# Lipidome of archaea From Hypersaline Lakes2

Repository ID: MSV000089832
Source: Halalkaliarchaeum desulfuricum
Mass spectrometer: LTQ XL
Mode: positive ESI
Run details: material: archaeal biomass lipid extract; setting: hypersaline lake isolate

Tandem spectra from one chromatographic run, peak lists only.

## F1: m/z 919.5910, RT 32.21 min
221.2285 0.40
265.2075 0.33
309.2574 0.68
329.2157 0.83
353.3131 0.45
397.3452 0.52
441.3573 0.41
461.4287 0.23
485.3507 0.34
523.4120 0.22
529.3062 0.44
567.3919 0.21
573.5173 0.27
617.3509 0.18
699.6749 0.18
723.5237 1.00
724.6636 0.23
743.6840 0.19
813.4810 0.18
831.4660 0.41
875.5851 0.88
876.5571 0.20

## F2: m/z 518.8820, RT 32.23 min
133.1338 0.12
177.1813 0.12
199.2258 0.10
207.8525 0.12
221.2390 0.26
229.7436 0.20
243.1749 0.12
251.7737 0.21
265.2442 0.10
273.7023 0.10
295.8210 0.09
333.9468 0.13
341.2741 0.11
355.7057 0.14
356.4195 0.08
377.9467 0.19
384.3012 1.00
385.1166 0.31
392.9844 0.95
475.0451 0.12
496.9449 0.07
503.5007 0.13

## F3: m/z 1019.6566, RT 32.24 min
265.2991 0.39
309.3270 0.39
341.3354 0.78
353.3478 0.57
385.3411 1.00
397.2698 0.41
429.1752 0.18
441.2896 0.66
485.3247 0.40
529.4401 0.83
573.3273 0.59
617.3465 0.35
649.1912 0.28
661.4307 0.30
679.6284 0.20
711.5982 0.24
737.6821 0.26
755.6459 0.26
767.6370 0.94
843.8205 0.23
931.7458 0.73
975.7432 0.35

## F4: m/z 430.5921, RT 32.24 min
311.3851 1.00
362.9075 0.08

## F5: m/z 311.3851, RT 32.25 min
72.9479 0.14
79.0645 0.19
80.9898 0.20
97.1050 0.64
109.0144 0.41
109.8992 0.49
121.1541 0.69
122.1329 0.91
135.1241 0.81
154.1398 0.44
163.1478 0.22
171.1522 0.39
179.0025 0.57
192.1628 1.00
206.2548 0.20
223.1979 0.31
235.2319 0.89

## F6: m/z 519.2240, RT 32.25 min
177.1463 0.14
199.2031 0.10
229.8025 0.13
243.1688 0.09
265.2675 0.09
273.8329 0.10
287.3436 0.05
309.2845 0.05
333.6950 0.09
355.9213 0.15
377.9749 0.16
384.4541 1.00
385.3345 0.17
392.9149 0.82
394.1106 0.05
449.3907 0.15
459.2906 0.06
475.2076 0.09
476.4026 0.06
497.1672 0.10
503.3697 0.18
510.3581 0.14

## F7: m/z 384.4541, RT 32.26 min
124.1400 0.04
155.1762 0.13
177.2016 0.49
195.1945 0.05
199.1885 0.72
200.2246 0.04
221.2507 0.96
222.2405 0.05
243.1264 1.00
243.8188 0.10
265.3088 0.23
287.1891 0.06
287.9861 0.04
297.3275 0.18
315.2158 0.05
318.2807 0.05
340.2782 0.11
341.1495 0.06

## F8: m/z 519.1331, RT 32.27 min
133.1525 0.17
199.1148 0.12
221.2622 0.29
229.7465 0.23
243.1548 0.24
252.3086 0.06
295.9355 0.08
309.2365 0.07
333.8115 0.13
341.3726 0.13
353.2753 0.08
355.8221 0.19
377.9892 0.19
384.2434 1.00
385.0324 0.51
386.3320 0.06
392.7359 0.90
393.4477 0.36
475.1324 0.13
496.8435 0.11
503.4264 0.16
510.5404 0.15

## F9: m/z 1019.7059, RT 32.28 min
221.2362 0.20
265.1887 0.60
309.3155 0.90
397.4326 0.70
441.4401 0.33
485.3770 0.44
529.4303 0.27
573.3882 0.44
579.7078 0.17
617.4507 0.30
661.5189 0.39
737.8189 0.17
749.5245 0.20
755.6641 0.30
767.5884 1.00
768.6072 0.35
799.6790 0.23
887.7148 0.51
913.6967 0.17
931.6780 0.68
932.8178 0.25
975.6570 0.77

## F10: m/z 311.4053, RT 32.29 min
95.1078 0.36
97.1330 0.15
109.1026 0.28
127.0538 0.13
135.1547 1.00
136.0946 0.15
178.1276 0.13
209.1472 0.24
309.3118 0.59

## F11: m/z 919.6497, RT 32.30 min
221.2074 0.55
265.1490 0.54
309.2198 0.91
329.3171 0.87
353.2646 0.80
397.2362 0.56
441.3587 0.51
485.5159 0.57
505.4791 0.24
567.7088 0.26
573.3224 0.28
635.4485 0.30
655.5340 0.32
661.4388 0.30
681.6586 0.24
723.5920 1.00
787.7490 0.25
813.3615 0.29
831.6655 0.58
832.6461 0.26
875.7650 0.36
876.7712 0.27

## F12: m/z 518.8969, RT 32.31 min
133.1595 0.13
177.2183 0.09
199.1617 0.14
229.7705 0.20
243.1351 0.15
243.9831 0.05
265.2888 0.11
273.7896 0.14
287.0650 0.05
309.2822 0.06
333.8822 0.13
353.1790 0.05
355.7060 0.12
377.9341 0.19
384.2568 1.00
385.0078 0.47
392.7934 0.80
397.3664 0.05
475.1657 0.08
497.0103 0.10
503.3896 0.14
510.4582 0.05

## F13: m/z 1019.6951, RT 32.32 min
221.1638 0.19
265.2410 0.42
297.1194 0.28
309.2341 1.00
341.3661 0.79
353.2660 0.73
355.2579 0.18
397.3762 0.72
441.4345 0.83
485.2984 0.54
529.2772 0.52
573.3829 0.62
617.4887 0.43
661.2130 0.39
693.4499 0.42
755.8057 0.28
767.5161 0.98
799.5826 0.36
931.7608 0.52
932.7349 0.24
975.7717 0.92
976.5837 0.26

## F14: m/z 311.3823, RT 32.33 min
79.0877 0.11
82.0040 0.16
95.1050 1.00
96.9148 0.38
111.0616 0.33
135.0832 0.29
137.1762 0.55
181.2180 0.34
205.1752 0.25
221.1469 0.27
247.3129 0.30

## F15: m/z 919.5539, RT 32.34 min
221.2696 0.51
223.1751 0.26
265.2572 0.79
285.3513 0.47
309.3468 0.77
329.3171 0.62
353.2240 0.69
397.2091 0.81
441.3859 0.59
461.0743 0.30
485.3254 0.50
505.0428 0.43
529.4423 0.47
567.3813 0.37
573.5294 0.47
617.4941 0.35
723.4686 1.00
787.5699 0.34
813.5643 0.26
831.6565 0.66
875.6445 0.40
901.3145 0.27

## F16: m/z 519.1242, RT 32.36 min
133.1294 0.13
177.1786 0.12
199.1716 0.10
207.7786 0.10
221.2559 0.23
229.7404 0.20
243.1931 0.13
251.7718 0.20
265.1629 0.10
273.7943 0.09
333.9167 0.12
341.3788 0.12
355.8145 0.12
378.0728 0.13
384.2659 0.67
385.0255 0.40
392.9291 1.00
393.7656 0.07
475.1667 0.09
496.9225 0.06
503.3974 0.13
510.4867 0.09

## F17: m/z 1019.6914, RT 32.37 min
221.2211 0.38
265.3109 0.62
309.3231 0.82
353.3145 0.92
385.3469 0.95
397.2884 0.59
441.3807 0.49
485.2073 0.50
529.3019 0.43
573.4272 0.31
617.3845 0.29
679.5495 0.31
693.5977 0.26
711.5849 0.27
737.4381 0.29
767.6039 1.00
887.6196 0.24
913.2294 0.31
931.6001 0.89
973.7793 0.26
975.3881 0.69
976.1870 0.33

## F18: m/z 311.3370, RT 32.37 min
79.0980 0.43
108.9980 0.89
121.1445 1.00
123.0344 0.28
125.0804 0.14
136.1415 0.14
138.1109 0.10
151.1265 0.30
167.1718 0.21
247.3093 0.78
267.2947 0.23
294.2982 0.19

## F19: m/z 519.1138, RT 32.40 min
133.1702 0.17
177.1824 0.18
199.1572 0.10
221.2401 0.30
229.8146 0.19
243.1372 0.15
251.7167 0.22
265.2103 0.16
273.7603 0.14
295.6979 0.10
309.2435 0.08
333.8927 0.14
341.2856 0.14
355.7198 0.15
377.9381 0.16
384.2308 1.00
385.0363 0.49
392.8236 0.87
475.0379 0.07
497.1111 0.13
503.3970 0.20
510.5373 0.09

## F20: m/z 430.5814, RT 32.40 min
309.3336 0.08
311.3883 1.00
312.3860 0.21
362.9232 0.10

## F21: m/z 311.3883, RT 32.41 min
67.0878 0.17
109.1125 0.19
135.0452 0.51
151.1326 0.23
163.1422 0.13
175.0427 0.18
215.0818 0.20
245.2073 0.22
247.2400 0.45
265.2851 1.00

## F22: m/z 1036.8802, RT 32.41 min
265.1660 0.05
309.1988 0.04
353.2448 0.05
385.2890 0.06
767.4926 0.05
1017.7271 0.23
1018.7856 0.15
1019.7451 1.00
1020.7499 0.52

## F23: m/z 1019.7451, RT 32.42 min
221.0385 0.24
265.2805 0.50
297.2240 0.19
353.2009 0.54
383.3895 0.20
385.2480 1.00
397.3873 0.44
441.3583 0.64
485.5169 0.62
529.2477 0.52
573.4771 0.47
617.3421 0.54
693.1599 0.18
705.4820 0.18
755.8655 0.19
767.5930 0.79
843.7232 0.20
887.7402 0.24
931.7960 0.55
932.7217 0.19
975.7567 0.60
976.7358 0.18

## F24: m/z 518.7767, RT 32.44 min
133.1548 0.14
177.2158 0.14
199.1379 0.09
221.2556 0.23
229.7335 0.17
243.1954 0.16
265.2480 0.13
273.8038 0.10
295.6740 0.06
309.2625 0.04
333.9116 0.10
341.3596 0.09
355.9661 0.13
378.0055 0.10
385.4068 0.10
392.9665 1.00
459.3078 0.05
475.0931 0.11
496.8150 0.05
503.3872 0.15
509.5614 0.05
510.5642 0.06

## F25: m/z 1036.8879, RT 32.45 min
309.1024 0.04
341.2914 0.05
353.3533 0.04
767.5494 0.04
1017.7543 0.27
1019.5178 1.00
1020.6978 0.44

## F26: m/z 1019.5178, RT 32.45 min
221.2335 0.36
265.2657 0.40
309.2969 0.60
339.3985 0.31
341.1812 0.51
353.3194 0.43
385.3745 0.57
397.3009 0.57
441.4189 0.43
485.4170 0.42
529.5072 0.39
573.4977 0.36
617.4094 0.28
661.5357 0.28
667.7722 0.25
705.6617 0.19
737.5079 0.22
767.5817 1.00
867.5345 0.19
885.7227 0.25
931.8067 0.47
975.7649 0.30

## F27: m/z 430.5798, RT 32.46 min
310.7553 0.09
311.3737 1.00
312.3417 0.23
362.9344 0.13

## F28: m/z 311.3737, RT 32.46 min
69.0981 0.31
83.0861 1.00
95.1330 0.83
113.0475 0.17
116.0097 0.18
123.1274 0.15
136.1571 0.36
139.0821 0.27
140.1032 0.30
141.1246 0.13
147.1346 0.56
149.1185 0.67
151.0569 0.51
177.1851 0.20
179.2335 0.27
203.1393 0.11
209.1292 0.27
213.2502 0.15
223.2534 0.13
291.2283 0.78

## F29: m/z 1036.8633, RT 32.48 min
265.1743 0.06
309.3317 0.05
353.2555 0.05
385.4092 0.05
485.3134 0.05
767.3787 0.06
1017.6828 0.43
1018.7351 0.22
1019.7600 1.00
1020.7737 0.52

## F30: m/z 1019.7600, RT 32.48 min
265.2477 0.48
309.2316 0.57
339.3777 0.36
341.2652 0.70
353.2212 0.89
355.3363 0.38
383.3248 0.41
385.2817 0.96
397.3158 0.70
441.2598 0.42
469.3917 0.29
485.3747 0.42
529.4542 0.48
573.6228 0.44
617.4874 0.43
661.4741 0.35
693.4655 0.32
767.5507 1.00
929.6484 0.47
931.7934 0.62
973.6569 0.65
975.7087 0.33

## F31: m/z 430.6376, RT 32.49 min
310.3615 0.04
311.3432 1.00
312.3626 0.21
362.9803 0.17

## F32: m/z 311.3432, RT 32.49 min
83.0133 0.09
93.0670 0.04
127.1380 0.09
149.1654 0.19
155.0958 0.04
175.1682 0.06
189.0804 0.05
197.2342 0.05
309.3456 1.00

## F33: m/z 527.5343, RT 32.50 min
392.9901 0.13
518.1839 0.88
518.9593 1.00
519.6102 0.62

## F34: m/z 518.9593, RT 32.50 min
133.1767 0.10
177.0962 0.09
207.7758 0.10
221.2258 0.16
229.8157 0.12
243.2468 0.15
265.2896 0.09
273.7567 0.11
340.7355 0.04
341.4095 0.06
355.8338 0.12
377.0758 0.06
377.9505 0.10
384.4649 0.98
385.4152 0.14
392.9085 1.00
393.9708 0.05
399.9064 0.05
475.2486 0.05
497.0742 0.05
503.4239 0.13
510.3436 0.06

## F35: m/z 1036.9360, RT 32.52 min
265.2428 0.06
309.2646 0.10
341.3495 0.05
353.2800 0.06
385.2092 0.05
397.3484 0.05
441.3762 0.05
485.4131 0.04
529.2994 0.05
767.5541 0.06
1017.6775 0.81
1018.7548 0.37
1019.7202 1.00
1020.7646 0.48

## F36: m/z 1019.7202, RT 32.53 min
221.0862 0.47
265.2183 0.49
309.1903 0.73
311.2797 0.31
339.3268 0.37
341.4200 0.32
353.3010 0.79
355.1962 0.29
383.2332 0.53
385.3369 0.62
397.4007 0.84
441.3571 0.74
485.4446 0.51
529.2925 0.82
573.3408 0.70
767.4832 1.00
768.4589 0.39
929.6094 0.82
931.7148 0.90
973.7975 0.52
974.7090 0.37
975.5721 0.34

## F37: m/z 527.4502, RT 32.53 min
393.0248 0.10
517.9130 0.50
518.8570 1.00
519.6335 0.33

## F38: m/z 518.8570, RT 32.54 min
133.1340 0.11
177.1016 0.07
207.7767 0.11
221.1155 0.14
229.7396 0.15
243.2438 0.12
251.7722 0.17
265.1399 0.07
273.8582 0.09
333.7437 0.05
341.3304 0.05
354.9795 0.05
355.9600 0.09
376.9303 0.04
377.8255 0.05
384.4543 1.00
385.3838 0.13
392.9561 0.85
393.8500 0.06
474.7573 0.05
497.1765 0.05
503.4009 0.09

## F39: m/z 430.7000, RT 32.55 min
227.0471 0.07
295.0210 0.06
310.3492 0.13
311.2974 1.00
312.3509 0.23
362.9672 0.26
412.0530 0.05
428.4300 0.08

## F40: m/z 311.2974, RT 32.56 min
85.0799 0.84
93.9752 0.29
95.0892 0.61
105.1350 0.23
107.1041 0.69
109.0684 0.72
110.0161 0.50
111.1392 0.86
119.1274 0.39
122.8397 0.29
133.1695 0.38
147.1823 0.95
169.1922 0.30
175.2179 0.39
181.1408 0.16
193.2446 0.71
207.1788 0.15
226.1560 0.43
247.3000 0.48
247.9389 1.00

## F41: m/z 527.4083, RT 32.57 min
392.9747 0.11
518.1812 1.00
518.9667 0.60
519.6125 0.36

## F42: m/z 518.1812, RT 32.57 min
133.1647 0.08
199.1046 0.10
243.1091 0.08
251.8091 0.24
265.2116 0.09
295.6880 0.12
309.2716 0.05
333.6617 0.06
341.2892 0.05
353.2384 0.04
354.8664 0.04
355.7767 0.08
376.9148 0.09
377.9983 0.07
384.4264 1.00
385.4299 0.08
392.8849 0.95
496.7639 0.04
503.3290 0.08

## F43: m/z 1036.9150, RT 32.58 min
265.2876 0.08
309.2863 0.08
353.3039 0.04
385.4077 0.05
397.3237 0.07
441.3222 0.07
485.3322 0.06
529.4125 0.05
617.3950 0.04
767.5601 0.07
1017.7745 1.00
1018.8068 0.55
1019.7682 0.83
1020.7054 0.34

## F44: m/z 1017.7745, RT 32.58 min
267.1646 0.31
283.2707 0.30
339.3004 1.00
353.3574 0.33
383.2968 0.76
397.4337 0.74
441.3005 0.52
443.4865 0.25
485.3527 0.65
529.3378 0.54
573.4504 0.33
601.3898 0.27
603.5560 0.37
661.5668 0.40
691.5751 0.33
705.4892 0.54
735.3113 0.59
767.4520 0.40
911.8857 0.32
929.6799 0.41
973.7153 0.60
974.7768 0.35

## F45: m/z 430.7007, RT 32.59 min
227.0834 0.06
295.0155 0.08
309.3472 0.93
311.3780 1.00
312.3886 0.20
362.8808 0.33
382.3741 0.04
412.0008 0.10
428.4605 0.12

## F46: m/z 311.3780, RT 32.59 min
67.0963 0.16
83.0974 0.45
85.0080 0.15
97.0876 1.00
98.9662 0.26
107.0474 0.28
127.0828 0.06
133.1149 0.46
137.0947 0.11
139.1831 0.15
155.1676 0.12
161.1177 0.21
177.2219 0.40
181.2245 0.05
191.2400 0.12
195.1848 0.12
207.1562 0.08
243.2358 0.10
265.3012 0.13
272.8889 0.14

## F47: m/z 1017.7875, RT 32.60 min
221.1976 0.35
265.2212 0.51
309.3330 0.83
337.2804 0.31
339.4069 0.44
353.3204 0.46
383.3121 0.95
397.3952 0.73
441.3981 0.67
485.3499 0.40
529.4297 0.36
573.3863 0.44
617.4333 0.33
665.5809 0.22
767.6295 1.00
768.5549 0.36
841.5151 0.25
885.6121 0.41
911.4266 0.30
929.7368 0.81
930.6878 0.29
973.7153 0.63

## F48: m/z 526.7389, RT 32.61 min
393.0432 0.14
518.1688 1.00
519.0989 0.39

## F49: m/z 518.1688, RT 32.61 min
133.1152 0.07
177.1209 0.10
199.1936 0.11
221.1356 0.16
243.2031 0.11
265.1738 0.05
273.7936 0.12
309.1791 0.04
354.8766 0.07
355.9300 0.06
376.8767 0.09
377.8526 0.05
384.4326 0.97
385.4382 0.07
392.9226 1.00
473.8565 0.06
474.8016 0.06
503.3392 0.10

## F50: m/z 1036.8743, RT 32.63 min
265.1239 0.04
309.2411 0.06
353.2108 0.06
397.3955 0.04
441.2706 0.05
529.4190 0.04
767.5054 0.04
1017.6945 1.00
1018.6973 0.52
1019.6767 0.52
1020.8155 0.21

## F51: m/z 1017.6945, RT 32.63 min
221.1759 0.26
265.2449 0.71
309.2802 0.72
337.4111 0.26
339.3992 0.67
383.2910 0.55
397.4170 0.61
441.4081 0.60
469.4558 0.33
485.4973 0.87
529.3416 0.33
573.1412 0.38
617.3617 0.34
661.3953 0.32
679.5640 0.27
735.5889 0.28
753.6511 0.26
767.6738 0.88
929.7924 1.00
930.7654 0.42
973.6564 0.56
974.5586 0.42

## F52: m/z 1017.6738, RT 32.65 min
221.1553 0.29
265.1838 0.47
309.3003 0.58
311.2777 0.19
339.4143 0.59
383.3107 0.73
397.3687 0.45
425.3779 0.22
441.3835 0.57
485.4879 0.51
513.2846 0.20
529.4086 0.37
573.4460 0.33
647.3961 0.25
661.4435 0.19
691.8754 0.19
767.6597 0.44
768.6354 0.27
885.6286 0.32
929.6525 1.00
973.7551 0.58
974.4319 0.20

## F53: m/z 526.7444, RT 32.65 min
393.0229 0.11
518.1453 1.00
519.0589 0.31

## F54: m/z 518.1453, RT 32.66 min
133.0818 0.15
177.1762 0.12
199.2065 0.14
221.2755 0.26
229.7451 0.19
243.2107 0.18
251.7713 0.28
265.3021 0.09
295.9019 0.08
309.2833 0.07
339.3734 0.07
353.3530 0.07
354.6814 0.06
376.9104 0.11
383.1073 0.06
384.2827 1.00
384.9873 0.28
392.7382 1.00
393.4555 0.25
473.8896 0.06
495.9105 0.07
503.3482 0.11

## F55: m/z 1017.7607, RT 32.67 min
221.1906 0.35
223.0370 0.33
265.2482 0.31
295.2454 0.34
309.3619 0.44
337.3515 0.24
339.3218 0.84
353.2174 0.76
383.3345 0.50
397.3251 0.57
441.3314 0.59
485.3326 0.75
529.3351 0.79
559.3174 0.39
573.4407 0.55
617.4871 0.41
679.5809 0.38
767.6229 1.00
885.5303 0.31
911.7034 0.25
929.7820 0.76
973.6674 0.87

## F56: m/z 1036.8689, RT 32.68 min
265.1476 0.05
309.3141 0.06
353.2390 0.05
397.3358 0.04
1017.6926 1.00
1018.7573 0.55
1019.7151 0.40
1020.8082 0.13

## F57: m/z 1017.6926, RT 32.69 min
221.0938 0.40
265.1893 0.62
309.2622 0.61
311.2453 0.34
353.3046 0.68
383.3561 1.00
397.4409 0.76
441.4567 0.44
485.4019 0.90
529.3364 0.68
573.4324 0.28
617.4834 0.37
647.7190 0.25
691.5759 0.38
767.6639 0.99
797.6635 0.25
885.7491 0.28
886.7691 0.24
929.8205 0.73
930.6536 0.33
973.7952 0.73
974.7781 0.34

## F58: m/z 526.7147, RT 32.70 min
393.0212 0.11
518.1146 1.00
519.0923 0.22

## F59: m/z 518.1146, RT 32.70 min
133.0906 0.11
177.1824 0.09
207.7906 0.15
221.1721 0.16
243.1934 0.13
251.7509 0.23
265.1270 0.06
273.6998 0.13
309.3105 0.05
353.2844 0.05
354.9964 0.06
376.8937 0.10
383.3297 0.06
384.4238 0.86
392.9550 1.00
393.9135 0.06
473.9813 0.07
503.4936 0.07
509.4718 0.05

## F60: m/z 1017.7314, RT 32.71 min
265.2487 0.53
283.1114 0.27
295.3319 0.27
309.2280 0.71
339.2683 1.00
353.2297 0.47
383.2888 0.70
397.1735 0.60
441.2863 0.50
485.2980 0.70
486.8906 0.21
529.4221 0.48
559.3838 0.22
573.5352 0.38
617.4581 0.40
665.5847 0.37
691.4609 0.49
767.4750 0.63
768.5515 0.21
929.5962 0.72
973.7690 0.66
974.8206 0.28
